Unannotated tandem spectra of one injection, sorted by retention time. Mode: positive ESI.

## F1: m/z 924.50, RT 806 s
919.919:49 918.129:53 917.283:100 916.860:51 915.510:60 914.762:48 914.642:58 913.527:47 913.389:51 912.805:75 912.148:53 911.427:47 910.905:57 910.673:66 910.212:51 909.517:49 909.221:58 908.971:55 657.233:54 416.215:63 366.142:71 120.081:56

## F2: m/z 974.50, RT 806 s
972.994:33 972.166:21 972.026:23 970.499:24 702.337:39 416.211:100 288.150:30 248.123:22 120.079:34

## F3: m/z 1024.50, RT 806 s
1016.101:54 1014.778:56 1014.088:62 1012.024:56 1011.627:52 1011.511:45 1011.269:70 1011.090:100 1009.845:46 1009.683:77 1009.550:70 1008.953:51 1008.382:60 1008.206:70 1007.643:62 1007.078:48 1006.736:54 1006.620:49 1002.624:48 1002.404:53 1002.287:56 416.215:87

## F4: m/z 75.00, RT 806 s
61.043:15 60.081:6 60.051:26 59.050:100 55.051:2 53.041:6 53.002:17 51.027:6

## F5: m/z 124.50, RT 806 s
122.084:8 121.030:30 118.087:100 114.092:14 109.074:13 109.013:12 108.079:19 92.059:12 91.055:15 88.075:13 86.097:9 84.960:8 84.081:12 79.053:13 73.065:20 70.066:8 66.043:13 65.040:29 59.071:22 59.050:49 58.067:48 55.057:10

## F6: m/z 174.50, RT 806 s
170.090:60 163.038:47 161.102:29 158.154:32 153.060:35 152.144:26 149.024:100 144.063:30 143.107:27 135.102:74 135.043:49 133.101:26 131.083:27 128.059:51 112.894:25 107.079:38 105.033:36 93.056:27 91.054:32 84.959:30 79.054:26 59.049:36

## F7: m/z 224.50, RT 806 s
211.170:39 208.171:13 205.158:22 193.159:53 176.154:16 175.148:100 159.063:13 151.148:15 149.025:41 147.119:15 133.101:35 121.101:12 119.085:16 109.100:36 97.100:15 95.085:74 93.069:12 83.085:36 81.071:42 69.070:23 67.055:45 55.055:37

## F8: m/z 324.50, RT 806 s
321.302:63 321.140:32 320.299:74 319.285:27 318.280:100 317.114:51 315.145:35 311.223:35 306.244:25 302.148:31 297.133:28 291.218:48 271.157:31 237.186:28 191.155:30 179.108:35 157.116:42 131.086:35 114.896:25 112.896:49 111.119:29 98.983:31

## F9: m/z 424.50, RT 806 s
422.246:45 415.279:32 414.306:16 412.284:26 411.221:23 409.161:27 403.200:16 401.166:18 373.274:22 356.265:19 355.262:66 337.259:23 309.260:67 295.103:25 224.138:15 223.133:100 221.086:19 207.033:21 180.113:17 179.107:51 145.100:22 135.082:24

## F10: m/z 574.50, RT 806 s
571.295:22 570.295:21 569.289:26 566.238:26 565.230:100 559.289:31 555.298:25 553.283:21 547.218:25 529.207:59 511.202:44 381.109:42 375.290:20 374.277:23 373.275:71 361.141:21 360.128:20 359.128:75 358.283:21 357.279:78 355.264:49 341.109:51

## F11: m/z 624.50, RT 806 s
617.265:19 615.432:14 613.184:15 612.181:20 611.314:13 611.183:25 610.182:46 609.286:12 608.288:25 607.285:58 606.272:18 605.267:76 605.197:11 604.185:27 603.184:71 415.315:17 399.083:16 398.079:13 397.079:100 356.071:11 355.071:34 221.083:11

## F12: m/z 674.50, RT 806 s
672.338:42 671.320:42 671.204:63 668.362:62 667.326:42 666.339:100 665.304:89 664.290:36 660.411:36 658.437:49 658.395:38 658.240:49 657.280:41 657.223:52 653.393:36 652.358:58 651.343:69 651.281:41 569.291:49 430.086:43 429.084:64 341.015:37

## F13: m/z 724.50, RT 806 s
719.384:26 715.407:27 715.319:25 714.368:24 709.379:25 708.383:34 707.336:59 706.338:54 705.325:100 705.080:43 703.506:32 703.343:48 702.339:44 701.279:51 690.316:26 684.357:43 615.255:34 416.221:39 159.090:35 136.075:26 120.080:49 86.096:24

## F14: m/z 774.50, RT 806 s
772.923:44 771.272:40 768.485:39 767.288:38 764.469:48 763.392:68 763.255:50 761.401:39 758.560:50 758.205:64 755.606:39 755.402:48 753.403:38 739.908:49 702.359:66 684.360:38 621.344:66 159.091:100 136.078:41 129.101:62 120.080:87 86.095:58

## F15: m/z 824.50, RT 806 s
819.419:56 816.411:32 815.437:48 811.084:29 810.901:37 809.223:32 808.419:35 808.157:33 807.929:34 805.591:30 805.418:30 763.401:35 739.385:31 702.337:35 666.328:34 416.212:64 159.092:64 136.077:53 129.101:45 120.080:100 86.095:49 70.064:31

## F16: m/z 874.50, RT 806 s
872.469:36 868.473:38 862.415:30 857.964:50 857.010:31 856.880:29 855.547:40 815.427:30 702.335:44 416.213:100 248.121:40 159.091:44 147.076:29 136.075:43 120.079:71 86.095:32

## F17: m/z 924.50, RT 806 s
918.469:54 917.195:67 914.040:53 913.767:57 913.537:54 913.353:78 912.245:85 912.006:100 911.482:60 911.390:73 910.770:55 910.674:69 910.469:53 909.426:68 909.260:61 908.906:69 906.755:52 873.994:57 657.230:60 416.211:81 366.134:74 120.079:70

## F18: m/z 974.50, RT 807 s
974.496:25 972.780:24 971.992:24 944.464:24 702.338:52 417.216:29 416.214:100 398.204:21 366.138:23 288.152:28 248.122:24 120.079:25

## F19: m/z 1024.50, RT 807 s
1016.982:75 1015.535:60 1013.396:67 1012.424:49 1011.878:58 1011.523:48 1011.284:65 1009.845:63 1009.745:55 1009.553:74 1009.070:62 1008.383:61 1008.018:54 1007.292:63 1006.948:58 1006.833:59 1006.750:69 1006.618:71 1002.398:73 657.241:66 416.211:100 366.134:74

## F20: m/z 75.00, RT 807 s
72.083:6 70.066:12 69.045:6 67.036:2 65.040:2 63.997:3 61.041:9 60.082:8 59.050:100 57.037:4 55.055:6 53.040:3 53.002:3 51.024:4

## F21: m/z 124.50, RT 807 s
122.097:21 121.028:41 118.086:100 117.080:9 109.066:11 109.017:14 108.083:14 107.074:10 105.068:10 93.055:13 91.056:16 84.079:9 79.052:12 77.038:19 73.065:30 72.082:23 70.066:11 65.039:31 59.073:12 59.050:68 58.066:29 55.056:11

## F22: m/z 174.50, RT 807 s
171.146:30 171.095:33 163.034:40 162.122:24 159.065:28 158.149:33 158.094:33 149.119:42 149.022:100 143.074:33 135.082:35 135.042:63 133.065:30 121.072:22 112.897:22 107.077:35 105.029:29 98.985:27 93.066:55 84.957:32 79.054:28 73.064:39

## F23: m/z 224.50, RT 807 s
211.168:27 207.172:13 205.156:19 193.158:56 176.150:15 175.148:83 151.146:13 149.023:34 133.098:21 119.086:13 109.100:50 105.068:15 97.099:18 95.084:100 93.068:25 91.052:21 83.084:31 81.069:62 79.053:22 69.070:25 67.053:72 55.053:48

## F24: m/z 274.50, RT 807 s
267.157:4 266.153:10 261.149:6 256.298:4 251.184:2 250.176:5 239.148:2 229.121:3 225.179:2 205.088:7 201.044:4 150.028:11 149.024:100 121.028:4 112.897:2 57.070:3

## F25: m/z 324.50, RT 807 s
321.289:34 321.082:37 320.291:100 318.277:90 317.113:47 316.248:28 315.131:63 313.169:37 311.186:55 308.217:33 295.225:60 283.188:58 277.216:30 259.173:49 252.149:35 226.216:35 173.133:29 161.126:33 151.114:33 135.080:31 114.890:32 112.895:89

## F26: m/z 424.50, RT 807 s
422.254:15 415.302:21 412.277:15 410.189:12 409.304:14 409.180:17 405.223:19 373.273:31 355.259:65 337.248:25 310.266:17 309.254:73 296.097:14 295.104:19 293.221:12 224.134:19 223.132:100 222.080:12 221.085:16 207.029:15 179.105:78 135.078:31

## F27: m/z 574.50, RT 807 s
571.288:13 566.339:17 566.230:28 565.225:61 564.358:13 555.250:17 552.323:13 551.309:16 547.214:15 533.308:16 529.206:29 511.191:27 395.239:14 374.273:25 373.272:99 359.123:41 358.279:32 357.279:100 356.267:20 355.262:59 341.112:21 339.277:15

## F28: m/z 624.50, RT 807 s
621.253:13 617.259:16 615.432:11 613.279:12 612.180:23 611.180:29 610.180:34 609.281:17 608.292:32 607.280:86 606.269:42 605.265:100 604.178:22 603.174:88 601.272:15 599.245:21 587.264:17 581.239:12 415.314:16 398.081:18 397.079:83 355.067:35

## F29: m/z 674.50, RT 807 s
671.368:33 669.366:33 669.220:70 668.400:42 666.338:55 665.322:56 664.298:39 659.321:62 658.416:100 657.232:85 655.325:32 654.384:48 653.392:51 653.317:42 652.370:36 651.338:53 637.208:43 629.291:37 524.211:38 429.087:43 366.140:51 341.018:41

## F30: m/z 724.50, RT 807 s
721.334:26 721.204:38 719.409:34 719.367:22 718.410:33 718.237:22 715.315:49 712.191:25 710.256:29 709.351:22 708.325:24 707.338:42 706.334:62 705.321:100 703.333:29 701.329:43 687.309:23 683.197:23 627.316:40 529.297:25 159.094:22 120.081:29

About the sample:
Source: Homo sapiens
Mass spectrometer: TripleTOF 5600+
Clinical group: NASH without carcinoma
Method: SWATH positive mode
Material: serum
Title: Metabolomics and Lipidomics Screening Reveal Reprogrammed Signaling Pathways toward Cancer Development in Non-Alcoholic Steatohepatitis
